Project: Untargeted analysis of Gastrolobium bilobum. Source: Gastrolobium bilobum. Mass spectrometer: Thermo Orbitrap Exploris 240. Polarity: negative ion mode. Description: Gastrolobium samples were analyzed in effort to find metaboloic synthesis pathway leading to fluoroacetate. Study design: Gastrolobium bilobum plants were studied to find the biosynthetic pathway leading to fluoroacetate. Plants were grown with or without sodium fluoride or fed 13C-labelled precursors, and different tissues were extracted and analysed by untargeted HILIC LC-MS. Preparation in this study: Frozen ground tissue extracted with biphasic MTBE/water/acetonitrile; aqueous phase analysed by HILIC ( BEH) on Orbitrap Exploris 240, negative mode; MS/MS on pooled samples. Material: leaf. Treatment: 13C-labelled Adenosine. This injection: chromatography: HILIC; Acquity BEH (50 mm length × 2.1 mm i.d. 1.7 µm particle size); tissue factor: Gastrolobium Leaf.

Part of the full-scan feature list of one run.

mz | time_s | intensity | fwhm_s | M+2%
210.8673 | 86 | 5.4e4 | 1 | -
180.8996 | 86 | 3.2e5 | 3 | -
326.8299 | 86 | 8.4e4 | 2 | -
128.8781 | 86 | 7.7e4 | 2 | -
159.8786 | 86 | 5.5e4 | 2 | -
134.0472 | 86 | 4.9e4 | 2 | -
170.8708 | 86 | 4.1e5 | 2 | -
386.8412 | 86 | 3.3e5 | 3 | -
421.1651 | 86 | 2.1e5 | 2 | -
141.8681 | 86 | 1.5e5 | 2 | -
166.8332 | 86 | 1.1e5 | 2 | -
243.8994 | 86 | 6.0e4 | 2 | -
404.8464 | 86 | 5.8e4 | 2 | -
248.8871 | 86 | 5.4e4 | 2 | -
335.8911 | 86 | 1.3e5 | 7 | -
199.8868 | 86 | 1.3e5 | 2 | -
388.8413 | 86 | 6.7e4 | 3 | -
330.8070 | 86 | 5.2e4 | 2 | -
256.0199 | 86 | 5.1e4 | 6 | -
188.8615 | 86 | 1.1e5 | 2 | -
68.9958 | 86 | 1.0e5 | 1 | -
136.9098 | 86 | 1.0e5 | 3 | -
376.8123 | 86 | 9.8e4 | 2 | -
408.8232 | 86 | 9.2e4 | 2 | -
172.8305 | 86 | 7.6e4 | 2 | -
307.8560 | 86 | 5.7e4 | 3 | -
174.8649 | 86 | 5.5e4 | 2 | -
138.9069 | 86 | 5.1e4 | 3 | -
227.0573 | 86 | 5.5e5 | 1 | -
146.9660 | 86 | 2.8e5 | 2 | -
158.8467 | 86 | 1.6e5 | 2 | -
138.8601 | 86 | 1.5e5 | 2 | -
340.8368 | 86 | 1.5e5 | 3 | -
263.0673 | 86 | 9.6e4 | 2 | -
384.8458 | 86 | 5.2e4 | 3 | -
262.9761 | 86 | 5.1e4 | 5 | -
326.9033 | 86 | 7.4e4 | 2 | -
472.8335 | 86 | 5.2e4 | 2 | -
316.7391 | 87 | 5.6e4 | 3 | -
456.1723 | 87 | 7.0e4 | 1 | -
355.1246 | 87 | 1.4e5 | 2 | -
147.0663 | 87 | 1.1e5 | 2 | -
171.0663 | 87 | 2.0e5 | 1 | -
69.2409 | 87 | 1.6e5 | 1 | -
423.1119 | 87 | 9.1e4 | 1 | -
347.0930 | 87 | 6.1e4 | 1 | -
345.0957 | 88 | 2.0e5 | 1 | -
662.1397 | 88 | 6.6e4 | 1 | -
214.8800 | 88 | 4.9e4 | 1 | -
272.0889 | 88 | 3.8e5 | 1 | -
273.0253 | 88 | 9.8e4 | 2 | -
226.0835 | 88 | 1.0e5 | 1 | -
262.0601 | 88 | 9.3e4 | 1 | -
289.0789 | 88 | 5.8e4 | 1 | -
77.0044 | 88 | 5.2e5 | 1 | -
75.0087 | 88 | 1.2e5 | 12 | -
737.1545 | 88 | 5.4e4 | 2 | -
669.1673 | 89 | 2.4e5 | 3 | -
224.8662 | 89 | 7.4e4 | 1 | -
343.1400 | 89 | 6.3e4 | 1 | -
69.3523 | 89 | 5.2e4 | 1 | -
659.1384 | 89 | 5.4e5 | 3 | 41
355.1035 | 89 | 3.5e5 | 1 | -
69.2409 | 89 | 2.1e5 | 1 | -
175.0612 | 89 | 2.0e5 | 2 | -
93.0079 | 89 | 4.6e5 | 1 | -
237.0252 | 89 | 2.2e5 | 5 | -
98.9068 | 89 | 1.0e5 | 5 | -
363.0702 | 89 | 6.5e4 | 1 | -
388.0920 | 89 | 5.2e5 | 1 | -
371.1018 | 89 | 2.2e5 | 1 | -
361.0730 | 89 | 1.8e5 | 1 | -
204.0878 | 89 | 2.7e5 | 2 | -
261.0004 | 89 | 1.2e5 | 2 | -
111.0087 | 89 | 1.0e5 | 5 | -
269.0315 | 89 | 2.2e5 | 2 | -
165.0226 | 89 | 1.5e5 | 5 | -
222.9346 | 89 | 1.1e5 | 1 | -
205.9324 | 89 | 7.7e4 | 2 | -
168.9810 | 89 | 5.1e4 | 8 | -
251.0208 | 90 | 1.3e5 | 1 | -
66.0098 | 90 | 1.1e5 | 3 | -
487.0909 | 90 | 1.0e5 | 1 | -
501.1596 | 90 | 1.1e5 | 1 | -
144.9918 | 90 | 7.4e4 | 10 | -
455.1532 | 90 | 5.7e4 | 1 | -
263.9379 | 90 | 5.6e4 | 1 | -
423.1429 | 90 | 2.5e5 | 1 | -
267.0834 | 90 | 1.1e5 | 2 | -
215.0393 | 90 | 9.0e4 | 2 | -
425.1402 | 90 | 8.4e4 | 1 | -
513.0390 | 90 | 7.1e4 | 1 | -
173.0456 | 90 | 5.9e4 | 6 | -
235.0823 | 90 | 1.5e5 | 1 | -
421.1365 | 90 | 1.0e5 | 2 | -
230.1035 | 90 | 1.4e5 | 1 | -
89.0244 | 91 | 4.2e5 | 11 | -
719.1498 | 91 | 5.3e4 | 1 | -
130.0509 | 91 | 1.6e5 | 2 | -
287.0086 | 91 | 1.1e5 | 1 | -
265.0831 | 91 | 1.1e5 | 1 | -
244.9854 | 91 | 9.5e4 | 7 | -
166.0510 | 91 | 5.8e4 | 1 | -
94.9808 | 91 | 3.9e5 | 1 | -
184.0615 | 91 | 1.8e5 | 1 | -
449.2027 | 91 | 1.3e5 | 1 | -
390.1078 | 91 | 1.1e5 | 1 | -
593.1511 | 91 | 3.3e5 | 2 | -
227.0597 | 91 | 6.7e4 | 2 | -
267.0723 | 91 | 5.9e4 | 2 | -
68.9957 | 91 | 1.3e5 | 7 | -
629.1282 | 91 | 8.3e4 | 1 | -
656.1466 | 91 | 6.5e4 | 2 | -
175.0248 | 91 | 6.5e4 | 5 | -
351.1197 | 91 | 5.4e4 | 2 | -
188.0353 | 91 | 1.5e5 | 1 | -
102.9488 | 91 | 8.6e4 | 10 | -
189.0404 | 91 | 7.8e4 | 1 | -
589.1559 | 91 | 6.7e4 | 2 | -
210.9832 | 91 | 6.6e4 | 13 | -
161.0455 | 91 | 5.5e4 | 7 | -
318.9798 | 91 | 1.2e5 | 7 | -
413.2181 | 91 | 9.6e4 | 1 | -
276.8988 | 91 | 5.9e4 | 1 | -
151.0262 | 92 | 6.2e5 | 1 | -
212.9792 | 92 | 1.3e5 | 15 | -
202.9289 | 92 | 5.3e4 | 6 | -
253.9978 | 92 | 1.3e5 | 1 | -
181.0176 | 92 | 4.7e5 | 2 | -
252.0513 | 92 | 2.0e5 | 1 | -
342.9709 | 92 | 1.1e5 | 1 | -
259.0403 | 92 | 6.2e4 | 1 | -
226.0568 | 92 | 6.0e4 | 1 | -
230.9406 | 92 | 5.2e4 | 2 | -
140.9860 | 92 | 5.1e4 | 5 | -
89.0244 | 92 | 4.4e5 | 3 | -
199.0379 | 92 | 2.8e5 | 1 | -
231.9372 | 92 | 2.5e5 | 1 | -
363.0286 | 92 | 2.3e5 | 1 | -
284.0623 | 92 | 1.9e5 | 1 | -
257.0433 | 92 | 1.5e5 | 2 | -
231.9434 | 92 | 9.7e4 | 1 | -
344.9676 | 92 | 8.3e4 | 1 | -
285.0856 | 92 | 8.2e4 | 1 | -
352.9997 | 92 | 7.1e4 | 1 | -
431.0157 | 92 | 6.8e4 | 1 | -
277.0541 | 92 | 5.2e4 | 1 | -
401.1090 | 92 | 1.9e5 | 1 | -
391.0803 | 92 | 1.5e5 | 1 | -
418.0992 | 92 | 1.5e5 | 1 | -
209.0667 | 92 | 1.5e5 | 1 | -
227.9998 | 92 | 1.2e5 | 12 | -
201.0349 | 92 | 1.1e5 | 1 | -
217.0982 | 92 | 1.1e5 | 1 | -
221.0667 | 92 | 9.0e4 | 2 | -
247.0725 | 92 | 9.9e4 | 2 | -
393.0771 | 92 | 5.2e4 | 1 | -
227.0581 | 93 | 7.9e4 | 1 | -
137.9866 | 93 | 5.6e4 | 3 | -
370.1144 | 93 | 1.4e5 | 1 | -
243.1713 | 93 | 6.2e4 | 2 | -
342.8774 | 93 | 5.5e4 | 6 | -
386.8412 | 93 | 2.1e5 | 7 | 25
197.8898 | 93 | 1.7e5 | 5 | -
336.8588 | 93 | 1.3e5 | 6 | -
214.8800 | 93 | 3.9e5 | 5 | -
388.0886 | 93 | 1.3e5 | 1 | -
188.8614 | 93 | 1.3e5 | 2 | -
340.8375 | 93 | 1.2e5 | 8 | -
371.0982 | 93 | 1.2e5 | 1 | -
376.8123 | 93 | 1.0e5 | 4 | -
143.8652 | 93 | 1.0e5 | 3 | -
185.8657 | 93 | 2.5e5 | 6 | -
361.0694 | 93 | 1.3e5 | 1 | -
232.7639 | 93 | 8.3e4 | 1 | -
197.8522 | 93 | 7.1e4 | 3 | -
159.8786 | 93 | 5.3e4 | 2 | -
129.0193 | 93 | 4.9e5 | 1 | -
141.8681 | 93 | 1.5e5 | 4 | -
408.8230 | 93 | 8.5e4 | 4 | -
155.8742 | 93 | 2.4e5 | 7 | -
344.9790 | 93 | 9.3e4 | 14 | -
449.2026 | 93 | 5.7e4 | 1 | -
337.8434 | 94 | 6.6e4 | 6 | -
342.8361 | 94 | 6.3e4 | 2 | -
235.9535 | 94 | 5.6e4 | 4 | -
366.8571 | 94 | 4.9e4 | 3 | -
216.8770 | 94 | 1.3e5 | 4 | -
61.9892 | 94 | 6.7e4 | 1 | -
199.8868 | 94 | 6.0e4 | 5 | -
228.0373 | 94 | 5.5e4 | 3 | -
341.8353 | 94 | 2.1e5 | 7 | -
387.1661 | 94 | 1.2e5 | 1 | -
496.1307 | 94 | 7.6e4 | 1 | -
469.1112 | 94 | 7.4e4 | 1 | -
227.0541 | 94 | 7.1e4 | 1 | -
330.0691 | 94 | 6.1e4 | 1 | -
138.9068 | 94 | 4.9e4 | 3 | -
267.0735 | 94 | 5.5e5 | 1 | -
335.0609 | 94 | 9.9e4 | 1 | -
